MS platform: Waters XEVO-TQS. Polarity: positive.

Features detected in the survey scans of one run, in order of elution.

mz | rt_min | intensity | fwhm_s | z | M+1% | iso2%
94.809 | 0.19 | 2.2e6 | 35 | - | - | -
148.026 | 0.25 | 5.4e6 | 10 | - | - | -
83.730 | 0.25 | 4.9e6 | 18 | - | - | -
85.010 | 0.25 | 3.1e6 | 33 | - | - | -
234.923 | 0.25 | 3.1e6 | 24 | - | - | -
234.987 | 0.25 | 2.8e6 | 12 | - | - | -
234.795 | 0.25 | 1.9e6 | 10 | - | - | -
119.977 | 0.25 | 1.7e6 | 14 | - | - | -
139.125 | 0.29 | 3.2e7 | 10 | - | - | -
139.061 | 0.29 | 2.9e7 | 12 | - | - | -
138.740 | 0.29 | 2.9e7 | 16 | - | - | -
138.997 | 0.29 | 2.7e7 | 8 | - | - | -
138.612 | 0.29 | 2.6e7 | 12 | - | - | -
129.967 | 0.29 | 1.2e7 | 10 | - | - | -
129.775 | 0.29 | 1.0e7 | 12 | - | - | -
130.095 | 0.29 | 8.6e6 | 10 | - | - | -
129.839 | 0.29 | 8.3e6 | 8 | - | - | -
129.647 | 0.29 | 8.3e6 | 14 | - | - | -
129.711 | 0.29 | 8.3e6 | 10 | - | - | -
130.159 | 0.29 | 8.2e6 | 12 | - | - | -
130.223 | 0.29 | 8.1e6 | 8 | - | - | -
129.903 | 0.29 | 7.5e6 | 8 | - | - | -
130.031 | 0.29 | 7.1e6 | 8 | - | - | -
130.351 | 0.29 | 5.5e6 | 8 | - | - | -
159.169 | 0.29 | 4.4e6 | 10 | - | - | -
84.754 | 0.29 | 4.4e6 | 12 | - | - | -
158.720 | 0.29 | 4.3e6 | 10 | - | - | -
69.832 | 0.29 | 3.9e6 | 27 | - | - | -
85.267 | 0.29 | 2.8e6 | 10 | - | - | -
84.690 | 0.29 | 2.4e6 | 12 | - | - | -
140.790 | 0.29 | 2.2e6 | 18 | - | - | -
145.016 | 0.32 | 1.5e7 | 8 | - | - | -
144.696 | 0.32 | 1.2e7 | 8 | - | - | -
144.440 | 0.32 | 1.2e7 | 8 | - | - | -
144.376 | 0.32 | 1.2e7 | 20 | - | - | -
144.504 | 0.32 | 1.1e7 | 8 | - | - | -
144.568 | 0.32 | 1.1e7 | 8 | - | - | -
128.878 | 0.32 | 9.7e6 | 10 | - | - | -
128.942 | 0.32 | 9.6e6 | 12 | - | - | -
129.199 | 0.32 | 9.5e6 | 10 | - | - | -
129.071 | 0.32 | 8.9e6 | 14 | - | - | -
129.135 | 0.32 | 8.5e6 | 10 | - | - | -
128.814 | 0.32 | 8.0e6 | 10 | - | - | -
128.750 | 0.32 | 7.6e6 | 14 | - | - | -
129.007 | 0.32 | 7.4e6 | 10 | - | - | -
128.686 | 0.32 | 7.0e6 | 16 | - | - | -
128.558 | 0.32 | 6.9e6 | 12 | - | - | -
69.960 | 0.32 | 6.2e6 | 10 | - | - | -
115.942 | 0.32 | 4.7e6 | 20 | - | - | -
70.217 | 0.32 | 4.3e6 | 12 | - | - | -
70.153 | 0.32 | 4.3e6 | 31 | - | - | -
219.234 | 0.32 | 4.3e6 | 16 | - | - | -
69.640 | 0.32 | 4.1e6 | 20 | - | - | -
116.263 | 0.32 | 4.0e6 | 27 | - | - | -
69.768 | 0.32 | 4.0e6 | 16 | - | - | -
70.089 | 0.32 | 3.9e6 | 18 | - | - | -
70.024 | 0.32 | 3.7e6 | 24 | - | - | -
69.704 | 0.32 | 3.6e6 | 27 | - | - | -
387.122 | 0.32 | 3.6e6 | 14 | - | - | -
69.896 | 0.32 | 3.5e6 | 33 | - | - | -
387.186 | 0.32 | 3.5e6 | 22 | - | - | -
115.750 | 0.32 | 3.4e6 | 29 | - | - | -
69.576 | 0.32 | 2.8e6 | 20 | - | - | -
386.738 | 0.32 | 2.8e6 | 14 | - | - | -
219.170 | 0.32 | 2.8e6 | 12 | - | - | -
218.978 | 0.32 | 2.5e6 | 27 | - | - | -
112.804 | 0.32 | 1.6e6 | 18 | - | - | -
116.070 | 0.36 | 3.4e6 | 29 | - | - | -
115.686 | 0.36 | 2.9e6 | 31 | - | - | -
127.149 | 0.36 | 2.5e6 | 20 | - | - | -
403.128 | 0.36 | 2.0e6 | 14 | - | - | -
121.066 | 0.39 | 1.4e7 | 6 | - | - | -
120.938 | 0.39 | 1.3e7 | 6 | - | - | -
121.130 | 0.39 | 1.2e7 | 8 | - | - | -
121.258 | 0.39 | 1.1e7 | 6 | - | - | -
120.809 | 0.39 | 1.1e7 | 10 | - | - | -
174.730 | 0.39 | 5.0e6 | 22 | - | - | -
114.405 | 0.39 | 3.2e6 | 24 | - | - | -
175.306 | 0.39 | 2.9e6 | 18 | - | - | -
182.286 | 0.39 | 2.9e6 | 47 | - | - | -
132.977 | 0.39 | 2.5e6 | 10 | - | - | -
222.884 | 0.39 | 1.9e6 | 27 | - | - | -
174.986 | 0.42 | 5.8e6 | 20 | - | - | -
175.114 | 0.42 | 4.8e6 | 18 | - | - | -
174.794 | 0.42 | 4.3e6 | 27 | - | - | -
175.370 | 0.42 | 3.8e6 | 20 | - | - | -
174.602 | 0.42 | 3.6e6 | 16 | - | - | -
181.774 | 0.42 | 2.3e6 | 47 | - | - | -
143.159 | 0.42 | 2.2e6 | 14 | - | - | -
95.193 | 0.42 | 1.7e6 | 8 | - | - | -
126.701 | 0.46 | 2.6e6 | 20 | - | - | -
163.203 | 0.46 | 2.0e6 | 24 | - | - | -
113.189 | 0.46 | 2.0e6 | 16 | - | - | -
85.715 | 0.46 | 1.8e6 | 18 | - | - | -
136.179 | 0.49 | 8.4e6 | 10 | - | - | -
135.987 | 0.49 | 7.8e6 | 12 | - | - | -
175.050 | 0.49 | 4.6e6 | 20 | - | - | -
133.105 | 0.49 | 2.1e6 | 14 | - | - | -
85.843 | 0.49 | 2.0e6 | 16 | - | - | -
174.858 | 0.53 | 6.0e6 | 16 | - | - | -
175.242 | 0.53 | 5.5e6 | 14 | - | - | -
174.666 | 0.53 | 3.5e6 | 31 | - | - | -
181.838 | 0.53 | 2.2e6 | 20 | - | - | -
371.115 | 0.53 | 2.1e6 | 18 | - | - | -
388.787 | 0.53 | 1.7e6 | 16 | - | - | -
266.875 | 0.53 | 1.5e6 | 18 | - | - | -
175.178 | 0.56 | 4.1e6 | 31 | - | - | -
235.243 | 0.56 | 2.2e6 | 20 | - | - | -
387.058 | 0.56 | 2.1e6 | 39 | - | - | -
84.370 | 0.56 | 2.0e6 | 29 | - | - | -
222.500 | 0.56 | 1.7e6 | 24 | - | - | -
171.528 | 0.56 | 1.6e6 | 16 | - | - | -
160.321 | 0.56 | 1.5e6 | 18 | - | - | -
150.011 | 0.59 | 5.9e6 | 14 | - | - | -
179.148 | 0.59 | 2.6e6 | 37 | - | - | -
157.888 | 0.59 | 2.4e6 | 20 | - | - | -
235.179 | 0.59 | 2.1e6 | 27 | - | - | -
120.041 | 0.59 | 1.5e6 | 12 | - | - | -
148.474 | 0.59 | 1.5e6 | 12 | - | - | -
150.139 | 0.63 | 8.2e6 | 18 | - | - | -
150.203 | 0.63 | 7.4e6 | 6 | - | - | -
149.883 | 0.63 | 7.3e6 | 8 | - | - | -
149.755 | 0.63 | 6.8e6 | 8 | - | - | -
150.075 | 0.63 | 6.8e6 | 8 | - | - | -
149.947 | 0.63 | 6.8e6 | 12 | - | - | -
149.819 | 0.63 | 6.7e6 | 8 | - | - | -
150.267 | 0.63 | 6.6e6 | 8 | - | - | -
150.331 | 0.63 | 5.7e6 | 10 | - | - | -
149.563 | 0.63 | 5.7e6 | 8 | - | - | -
149.691 | 0.63 | 5.4e6 | 18 | - | - | -
149.627 | 0.63 | 5.3e6 | 12 | - | - | -
150.395 | 0.63 | 4.7e6 | 6 | - | - | -
223.012 | 0.63 | 2.4e6 | 41 | - | - | -
133.041 | 0.63 | 2.1e6 | 31 | - | - | -
235.115 | 0.63 | 2.1e6 | 10 | - | - | -
292.615 | 0.63 | 1.7e6 | 10 | - | - | -
112.868 | 0.63 | 1.6e6 | 14 | - | - | -
82.769 | 0.63 | 1.5e6 | 18 | - | - | -
386.802 | 0.66 | 2.8e6 | 16 | - | - | -
293.000 | 0.66 | 2.7e6 | 49 | - | - | -
143.223 | 0.66 | 2.6e6 | 12 | - | - | -
100.445 | 0.66 | 2.1e6 | 8 | - | - | -
86.868 | 0.70 | 5.4e6 | 18 | - | - | -
86.996 | 0.70 | 5.2e6 | 24 | - | - | -
402.872 | 0.70 | 2.5e6 | 16 | - | - | -
349.346 | 0.70 | 2.5e6 | 35 | - | - | -
84.754 | 0.70 | 2.1e6 | 14 | - | - | -
141.238 | 0.70 | 2.0e6 | 24 | - | - | -
87.380 | 0.70 | 2.0e6 | 16 | - | - | -
159.041 | 0.70 | 1.6e6 | 22 | - | - | -
349.282 | 0.70 | 1.6e6 | 24 | - | - | -
133.553 | 0.70 | 1.6e6 | 12 | - | - | -
160.385 | 0.73 | 2.8e6 | 55 | - | - | -
129.647 | 0.73 | 2.1e6 | 12 | - | - | -
194.325 | 0.73 | 1.8e6 | 29 | - | - | -
386.738 | 0.73 | 1.8e6 | 20 | - | - | -
117.031 | 0.76 | 2.9e6 | 16 | - | - | -
117.287 | 0.76 | 2.1e6 | 18 | - | - | -
112.932 | 0.80 | 3.4e6 | 12 | - | - | -
70.217 | 0.80 | 2.2e6 | 20 | - | - | -
199.255 | 0.80 | 2.1e6 | 18 | - | - | -
389.043 | 0.80 | 2.0e6 | 18 | - | - | -
181.966 | 0.80 | 1.9e6 | 24 | - | - | -
114.341 | 0.83 | 2.9e6 | 37 | - | - | -
292.744 | 0.83 | 2.2e6 | 12 | - | - | -
133.105 | 0.83 | 2.1e6 | 12 | - | - | -
87.508 | 0.83 | 2.1e6 | 27 | - | - | -
112.740 | 0.83 | 1.8e6 | 8 | - | - | -
142.647 | 0.83 | 1.4e6 | 16 | - | - | -
280.514 | 0.87 | 2.9e6 | 18 | - | - | -
193.748 | 0.87 | 2.6e6 | 10 | - | - | -
86.548 | 0.87 | 2.0e6 | 8 | - | - | -
349.089 | 0.87 | 1.9e6 | 18 | - | - | -
133.745 | 0.87 | 1.8e6 | 33 | - | - | -
218.850 | 0.87 | 1.7e6 | 22 | - | - | -
189.138 | 0.90 | 2.1e6 | 20 | - | - | -
120.105 | 0.93 | 2.9e6 | 45 | - | - | -
194.197 | 0.93 | 2.9e6 | 49 | - | - | -
84.306 | 0.93 | 2.7e6 | 22 | - | - | -
119.785 | 0.93 | 2.3e6 | 24 | - | - | -
112.804 | 0.93 | 2.3e6 | 20 | - | - | -
95.129 | 0.93 | 2.2e6 | 45 | - | - | -
119.977 | 0.93 | 2.0e6 | 24 | - | - | -
141.366 | 0.93 | 1.7e6 | 29 | - | - | -
147.001 | 0.93 | 1.5e6 | 10 | - | - | -
111.011 | 0.97 | 3.3e6 | 24 | - | - | -
134.066 | 0.97 | 2.6e6 | 29 | - | - | -
178.700 | 0.97 | 2.4e6 | 84 | - | - | -
119.721 | 0.97 | 2.3e6 | 12 | - | - | -
292.615 | 0.97 | 2.2e6 | 14 | - | - | -
235.051 | 1.00 | 3.0e6 | 37 | - | - | -
173.897 | 1.00 | 2.2e6 | 14 | - | - | -
148.474 | 1.00 | 2.2e6 | 12 | - | - | -
292.680 | 1.00 | 2.2e6 | 43 | - | - | -
161.538 | 1.00 | 1.7e6 | 20 | - | - | -
179.340 | 1.00 | 1.6e6 | 14 | - | - | -
94.681 | 1.04 | 2.7e6 | 45 | - | - | -
147.258 | 1.04 | 1.8e6 | 12 | - | - | -
222.564 | 1.04 | 1.7e6 | 24 | - | - | -
249.202 | 1.04 | 1.7e6 | 18 | - | - | -
162.178 | 1.07 | 2.9e6 | 27 | - | - | -
102.430 | 1.07 | 2.2e6 | 29 | - | - | -
116.263 | 1.07 | 2.2e6 | 12 | - | - | -
372.972 | 1.07 | 1.8e6 | 22 | - | - | -
86.804 | 1.10 | 4.5e6 | 29 | - | - | -
127.982 | 1.10 | 4.1e6 | 37 | - | - | -
86.612 | 1.10 | 3.9e6 | 22 | - | - | -
128.110 | 1.10 | 3.6e6 | 33 | - | - | -
101.533 | 1.10 | 3.6e6 | 35 | - | - | -
128.046 | 1.10 | 3.1e6 | 24 | - | - | -
101.405 | 1.10 | 2.6e6 | 24 | - | - | -
148.602 | 1.10 | 2.4e6 | 37 | - | - | -
128.558 | 1.10 | 2.2e6 | 31 | - | - | -
117.223 | 1.10 | 2.1e6 | 29 | - | - | -
372.844 | 1.10 | 1.8e6 | 10 | - | - | -
102.302 | 1.14 | 5.4e6 | 57 | - | - | -
101.789 | 1.14 | 4.8e6 | 55 | - | - | -
222.884 | 1.14 | 3.1e6 | 37 | - | - | -
100.637 | 1.14 | 2.5e6 | 16 | - | - | -
132.913 | 1.14 | 2.4e6 | 20 | - | - | -
193.812 | 1.14 | 2.1e6 | 37 | - | - | -
221.283 | 1.17 | 3.2e6 | 31 | - | - | -
222.948 | 1.17 | 3.0e6 | 37 | - | - | -
222.820 | 1.17 | 2.9e6 | 49 | - | - | -
171.400 | 1.17 | 2.8e6 | 45 | - | - | -
133.041 | 1.17 | 2.8e6 | 16 | - | - | -
178.956 | 1.17 | 2.6e6 | 37 | - | - | -
133.745 | 1.17 | 2.6e6 | 10 | - | - | -
69.960 | 1.17 | 2.6e6 | 8 | - | - | -
223.268 | 1.17 | 2.3e6 | 47 | - | - | -
94.873 | 1.17 | 2.1e6 | 20 | - | - | -
193.876 | 1.17 | 1.8e6 | 20 | - | - | -
86.932 | 1.21 | 5.0e6 | 18 | - | - | -
87.060 | 1.21 | 4.9e6 | 33 | - | - | -
220.963 | 1.21 | 4.6e6 | 92 | - | - | -
295.625 | 1.21 | 4.4e6 | 33 | - | - | -
220.771 | 1.21 | 4.0e6 | 77 | - | - | -
295.881 | 1.21 | 3.1e6 | 22 | - | - | -
220.707 | 1.21 | 2.8e6 | 51 | - | - | -
95.001 | 1.21 | 2.6e6 | 51 | - | - | -
87.188 | 1.24 | 5.9e6 | 27 | - | - | -
221.155 | 1.24 | 4.5e6 | 55 | - | - | -
220.899 | 1.24 | 4.3e6 | 84 | - | - | -
295.817 | 1.24 | 2.8e6 | 18 | - | - | -
113.573 | 1.24 | 2.7e6 | 29 | - | - | -
138.933 | 1.24 | 2.5e6 | 22 | - | - | -
296.201 | 1.24 | 2.2e6 | 27 | - | - | -
181.069 | 1.24 | 1.9e6 | 20 | - | - | -
224.293 | 1.27 | 7.2e6 | 31 | - | - | -
220.643 | 1.27 | 4.1e6 | 55 | - | - | -
220.835 | 1.27 | 3.7e6 | 106 | - | - | -
94.937 | 1.27 | 2.7e6 | 16 | - | - | -
179.276 | 1.27 | 2.7e6 | 10 | - | - | -
222.628 | 1.27 | 2.5e6 | 24 | - | - | -
125.164 | 1.27 | 1.8e6 | 18 | - | - | -
88.405 | 1.27 | 1.8e6 | 57 | - | - | -
224.229 | 1.31 | 9.1e6 | 31 | - | - | -
223.909 | 1.31 | 7.0e6 | 39 | - | - | -
131.440 | 1.31 | 6.8e6 | 27 | - | - | -
101.085 | 1.31 | 5.1e6 | 24 | - | - | -
113.253 | 1.31 | 4.8e6 | 65 | - | - | -
223.589 | 1.31 | 4.3e6 | 35 | - | - | -
221.219 | 1.31 | 4.2e6 | 53 | - | - | -
221.091 | 1.31 | 4.0e6 | 94 | - | - | -
178.636 | 1.31 | 3.9e6 | 35 | - | - | -
113.189 | 1.31 | 3.8e6 | 67 | - | - | -
224.549 | 1.31 | 3.8e6 | 33 | - | - | -
101.021 | 1.31 | 3.7e6 | 124 | - | - | -
195.029 | 1.31 | 3.6e6 | 37 | - | - | -
134.130 | 1.31 | 3.6e6 | 82 | - | - | -
100.765 | 1.31 | 3.5e6 | 29 | - | - | -
223.012 | 1.31 | 3.4e6 | 29 | - | - | -
181.902 | 1.31 | 3.2e6 | 29 | - | - | -
222.756 | 1.31 | 2.9e6 | 22 | - | - | -
194.325 | 1.31 | 2.4e6 | 29 | - | - | -
142.839 | 1.31 | 2.4e6 | 14 | - | - | -
115.942 | 1.31 | 2.3e6 | 27 | - | - | -
110.819 | 1.34 | 8.3e6 | 14 | - | - | -
110.947 | 1.34 | 7.9e6 | 12 | - | - | -
110.755 | 1.34 | 7.8e6 | 45 | - | - | -
224.101 | 1.34 | 7.7e6 | 33 | - | - | -
110.691 | 1.34 | 7.7e6 | 29 | - | - | -
111.011 | 1.34 | 7.3e6 | 47 | - | - | -
223.845 | 1.34 | 7.2e6 | 33 | - | - | -
111.075 | 1.34 | 6.6e6 | 14 | - | - | -
223.781 | 1.34 | 6.6e6 | 47 | - | - | -
223.717 | 1.34 | 5.8e6 | 53 | - | - | -
221.027 | 1.34 | 4.0e6 | 114 | - | - | -
87.316 | 1.34 | 3.8e6 | 20 | - | - | -
100.829 | 1.34 | 3.7e6 | 96 | - | - | -
101.277 | 1.34 | 3.6e6 | 61 | - | - | -
181.838 | 1.34 | 2.9e6 | 39 | - | - | -
225.125 | 1.34 | 2.6e6 | 33 | - | - | -
194.005 | 1.34 | 2.4e6 | 59 | - | - | -
113.125 | 1.38 | 6.2e6 | 29 | - | - | -
224.421 | 1.38 | 5.7e6 | 47 | - | - | -
125.869 | 1.38 | 4.8e6 | 27 | - | - | -
224.485 | 1.38 | 4.3e6 | 41 | - | - | -
126.125 | 1.38 | 3.9e6 | 33 | - | - | -
179.212 | 1.38 | 3.9e6 | 22 | - | - | -
148.794 | 1.38 | 3.8e6 | 45 | - | - | -
113.317 | 1.38 | 3.3e6 | 67 | - | - | -
133.681 | 1.38 | 3.1e6 | 39 | - | - | -
224.933 | 1.38 | 2.5e6 | 12 | - | - | -
110.627 | 1.41 | 8.2e6 | 20 | - | - | -
224.037 | 1.41 | 7.0e6 | 45 | - | - | -
110.563 | 1.41 | 6.0e6 | 20 | - | - | -
125.933 | 1.41 | 3.9e6 | 18 | - | - | -
113.637 | 1.41 | 3.9e6 | 45 | - | - | -
126.317 | 1.41 | 3.4e6 | 27 | - | - | -
133.809 | 1.41 | 3.3e6 | 55 | - | - | -
193.941 | 1.41 | 2.8e6 | 12 | - | - | -
140.918 | 1.41 | 2.3e6 | 14 | - | - | -
224.357 | 1.44 | 7.4e6 | 35 | - | - | -
133.873 | 1.44 | 4.1e6 | 86 | - | - | -
112.100 | 1.44 | 3.3e6 | 18 | - | - | -
221.347 | 1.44 | 3.0e6 | 41 | - | - | -
134.258 | 1.44 | 3.0e6 | 37 | - | - | -
141.942 | 1.44 | 2.1e6 | 16 | - | - | -
157.824 | 1.44 | 1.9e6 | 14 | - | - | -
130.864 | 1.48 | 2.1e7 | 18 | - | - | -
130.672 | 1.48 | 1.8e7 | 18 | - | - | -
131.184 | 1.48 | 1.4e7 | 24 | - | - | -
130.608 | 1.48 | 1.4e7 | 31 | - | - | -
131.120 | 1.48 | 1.4e7 | 33 | - | - | -
131.248 | 1.48 | 1.3e7 | 22 | - | - | -
131.376 | 1.48 | 1.1e7 | 20 | - | - | -
239.277 | 1.48 | 1.1e7 | 12 | - | - | -
238.893 | 1.48 | 9.8e6 | 12 | - | - | -
238.957 | 1.48 | 8.1e6 | 12 | - | - | -
239.341 | 1.48 | 8.0e6 | 10 | - | - | -
238.701 | 1.48 | 7.8e6 | 8 | - | - | -
239.085 | 1.48 | 7.4e6 | 12 | - | - | -
238.829 | 1.48 | 6.9e6 | 14 | - | - | -
238.765 | 1.48 | 6.2e6 | 14 | - | - | -
114.085 | 1.48 | 5.7e6 | 49 | - | - | -
239.469 | 1.48 | 5.0e6 | 16 | - | - | -
239.405 | 1.48 | 5.0e6 | 14 | - | - | -
84.946 | 1.48 | 4.8e6 | 22 | - | - | -
238.637 | 1.48 | 4.5e6 | 10 | - | - | -
114.341 | 1.48 | 4.1e6 | 86 | - | - | -
84.818 | 1.48 | 3.9e6 | 24 | - | - | -
113.573 | 1.48 | 3.8e6 | 29 | - | - | -
85.010 | 1.48 | 3.7e6 | 57 | - | - | -
292.744 | 1.48 | 3.7e6 | 24 | - | - | -
130.095 | 1.48 | 3.6e6 | 55 | - | - | -
134.066 | 1.48 | 3.4e6 | 67 | - | - | -
134.386 | 1.48 | 3.4e6 | 18 | - | - | -
114.405 | 1.48 | 3.4e6 | 43 | - | - | -
134.194 | 1.48 | 3.4e6 | 84 | - | - | -
134.322 | 1.48 | 3.4e6 | 61 | - | - | -
132.913 | 1.48 | 2.9e6 | 22 | - | - | -
133.105 | 1.48 | 2.9e6 | 24 | - | - | -
98.011 | 1.48 | 2.7e6 | 22 | - | - | -
83.602 | 1.48 | 2.7e6 | 14 | - | - | -
83.153 | 1.48 | 2.6e6 | 18 | - | - | -
149.563 | 1.48 | 2.4e6 | 77 | - | - | -
82.897 | 1.48 | 2.3e6 | 43 | - | - | -
131.312 | 1.51 | 1.2e7 | 24 | - | - | -
239.021 | 1.51 | 1.0e7 | 14 | - | - | -
239.149 | 1.51 | 1.0e7 | 10 | - | - | -
239.213 | 1.51 | 9.0e6 | 10 | - | - | -
224.165 | 1.51 | 8.5e6 | 29 | - | - | -
114.149 | 1.51 | 5.3e6 | 57 | - | - | -
113.765 | 1.51 | 5.0e6 | 37 | - | - | -
223.653 | 1.51 | 4.9e6 | 37 | - | - | -
84.754 | 1.51 | 4.7e6 | 14 | - | - | -
85.075 | 1.51 | 4.1e6 | 18 | - | - | -
84.626 | 1.51 | 4.0e6 | 27 | - | - | -
134.002 | 1.51 | 3.7e6 | 65 | - | - | -
83.986 | 1.51 | 3.7e6 | 16 | - | - | -
133.745 | 1.51 | 3.0e6 | 63 | - | - | -
85.139 | 1.51 | 2.9e6 | 16 | - | - | -
181.966 | 1.51 | 2.6e6 | 22 | - | - | -
223.973 | 1.55 | 1.0e7 | 33 | - | - | -
113.893 | 1.55 | 5.2e6 | 43 | - | - | -
130.031 | 1.55 | 4.1e6 | 24 | - | - | -
129.839 | 1.55 | 4.0e6 | 37 | - | - | -
112.164 | 1.55 | 3.9e6 | 18 | - | - | -
129.903 | 1.55 | 3.6e6 | 12 | - | - | -
129.199 | 1.55 | 3.6e6 | 43 | - | - | -
130.159 | 1.55 | 3.4e6 | 65 | - | - | -
129.967 | 1.55 | 3.3e6 | 20 | - | - | -
225.189 | 1.55 | 3.0e6 | 20 | - | - | -
121.770 | 1.55 | 2.4e6 | 10 | - | - | -
227.495 | 1.58 | 7.5e7 | 8 | - | - | -
226.726 | 1.58 | 6.8e7 | 8 | - | - | -
226.662 | 1.58 | 5.5e7 | 8 | - | - | -
227.559 | 1.58 | 4.5e7 | 8 | - | - | -
227.623 | 1.58 | 2.9e7 | 8 | - | - | -
228.071 | 1.58 | 2.5e7 | 8 | - | - | -
226.598 | 1.58 | 2.3e7 | 8 | - | - | -
228.263 | 1.58 | 2.1e7 | 8 | - | - | -
228.007 | 1.58 | 2.0e7 | 8 | - | - | -
228.135 | 1.58 | 2.0e7 | 10 | - | - | -
227.943 | 1.58 | 1.9e7 | 10 | - | - | -
228.199 | 1.58 | 1.9e7 | 8 | - | - | -
228.391 | 1.58 | 1.8e7 | 10 | - | - | -
228.327 | 1.58 | 1.8e7 | 8 | - | - | -
227.687 | 1.58 | 1.8e7 | 8 | - | - | -
